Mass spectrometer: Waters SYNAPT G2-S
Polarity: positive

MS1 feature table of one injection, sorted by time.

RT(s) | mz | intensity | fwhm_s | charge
111 | 1023.237 | 4.2e2 | 4 | -
111 | 800.210 | 7.3e2 | 31 | -
111 | 427.069 | 4.7e2 | 4 | -
111 | 539.142 | 4.7e2 | 4 | -
111 | 1131.262 | 7.1e2 | 12 | -
111 | 801.210 | 6.3e2 | 8 | -
111 | 984.231 | 6.1e2 | 5 | -
112 | 1096.283 | 3.6e2 | 2 | -
112 | 1169.281 | 5.6e2 | 3 | -
112 | 252.030 | 7.1e2 | 2 | -
112 | 799.204 | 5.0e2 | 5 | -
113 | 1170.287 | 7.6e2 | 17 | -
113 | 1098.265 | 5.6e2 | 13 | -
113 | 1054.259 | 5.5e2 | 2 | -
113 | 875.235 | 5.4e2 | 1 | -
113 | 835.191 | 5.9e2 | 2 | -
113 | 427.063 | 5.4e2 | 18 | -
113 | 1098.278 | 5.2e2 | 10 | -
113 | 71.050 | 4.8e2 | 2 | -
113 | 950.238 | 7.2e2 | 5 | -
114 | 909.219 | 7.8e2 | 1 | -
114 | 442.161 | 4.4e2 | 7 | -
114 | 217.044 | 4.0e2 | 8 | -
115 | 1058.239 | 3.9e2 | 8 | 1
118 | 1128.250 | 6.8e2 | 7 | -
118 | 1132.267 | 4.1e2 | 8 | 1
118 | 355.057 | 3.8e2 | 10 | -
119 | 362.356 | 4.0e2 | 7 | -
120 | 515.516 | 7.9e2 | 10 | -
120 | 1057.237 | 5.5e2 | 8 | -
120 | 801.218 | 4.5e2 | 13 | -
120 | 688.158 | 3.9e2 | 5 | -
121 | 599.368 | 4.1e2 | 3 | -
121 | 428.358 | 3.7e2 | 6 | -
121 | 253.025 | 6.1e2 | 20 | -
121 | 875.233 | 4.1e2 | 2 | -
121 | 836.206 | 3.7e2 | 5 | -
121 | 1171.290 | 6.8e2 | 10 | -
121 | 459.457 | 6.7e2 | 11 | -
121 | 801.208 | 5.0e2 | 2 | -
121 | 250.148 | 3.8e2 | 2 | -
122 | 761.197 | 4.8e2 | 2 | -
122 | 242.277 | 4.4e2 | 12 | -
122 | 1097.274 | 5.8e2 | 6 | -
122 | 376.245 | 4.5e2 | 2 | -
123 | 428.355 | 6.6e2 | 3 | -
123 | 550.603 | 4.9e2 | 5 | -
123 | 346.173 | 4.1e2 | 2 | -
123 | 308.982 | 3.7e2 | 4 | -
123 | 463.087 | 5.1e2 | 13 | -
123 | 355.057 | 5.3e2 | 10 | -
123 | 349.101 | 4.9e2 | 4 | -
123 | 1021.257 | 8.6e2 | 4 | -
123 | 1128.267 | 7.9e2 | 4 | -
123 | 240.262 | 7.0e2 | 10 | -
123 | 252.027 | 5.0e2 | 1 | -
123 | 1172.279 | 4.4e2 | 2 | 1
124 | 836.196 | 6.5e2 | 3 | -
124 | 1169.289 | 5.8e2 | 14 | -
124 | 81.070 | 4.5e2 | 4 | -
124 | 1055.235 | 5.7e2 | 2 | -
125 | 487.487 | 4.7e2 | 9 | -
125 | 1129.245 | 3.7e2 | 2 | -
125 | 442.374 | 4.9e2 | 1 | -
125 | 751.198 | 3.9e2 | 8 | -
125 | 539.141 | 3.9e2 | 2 | -
125 | 876.218 | 4.9e2 | 3 | -
125 | 1169.290 | 5.1e2 | 7 | -
126 | 1096.277 | 7.9e2 | 3 | -
126 | 237.017 | 6.5e2 | 5 | -
126 | 688.160 | 4.6e2 | 1 | -
126 | 316.202 | 4.3e2 | 4 | -
126 | 1054.249 | 8.3e2 | 5 | -
126 | 300.267 | 4.0e2 | 1 | -
126 | 324.954 | 3.7e2 | 4 | -
126 | 288.280 | 6.2e2 | 7 | 1
126 | 463.091 | 5.7e2 | 1 | -
126 | 537.143 | 8.5e2 | 41 | -
126 | 1130.254 | 7.7e2 | 7 | -
126 | 800.211 | 6.4e2 | 13 | -
126 | 982.219 | 6.0e2 | 7 | -
126 | 447.115 | 5.4e2 | 19 | -
126 | 875.216 | 5.0e2 | 3 | -
126 | 688.174 | 4.6e2 | 5 | -
126 | 1057.259 | 3.9e2 | 6 | -
126 | 1023.258 | 7.8e2 | 4 | -
126 | 119.084 | 7.7e2 | 7 | -
126 | 516.274 | 7.2e2 | 7 | 1
126 | 909.205 | 5.3e2 | 5 | -
126 | 502.258 | 4.5e2 | 7 | -
127 | 129.035 | 6.1e2 | 9 | -
127 | 488.276 | 4.7e2 | 2 | -
127 | 104.999 | 3.8e2 | 7 | -
128 | 349.100 | 5.0e2 | 10 | -
129 | 485.337 | 4.2e2 | 6 | -
129 | 115.019 | 7.1e2 | 17 | -
129 | 876.225 | 5.8e2 | 6 | -
129 | 947.249 | 5.3e2 | 5 | -
129 | 762.177 | 4.9e2 | 7 | -
133 | 244.256 | 7.8e2 | 6 | -
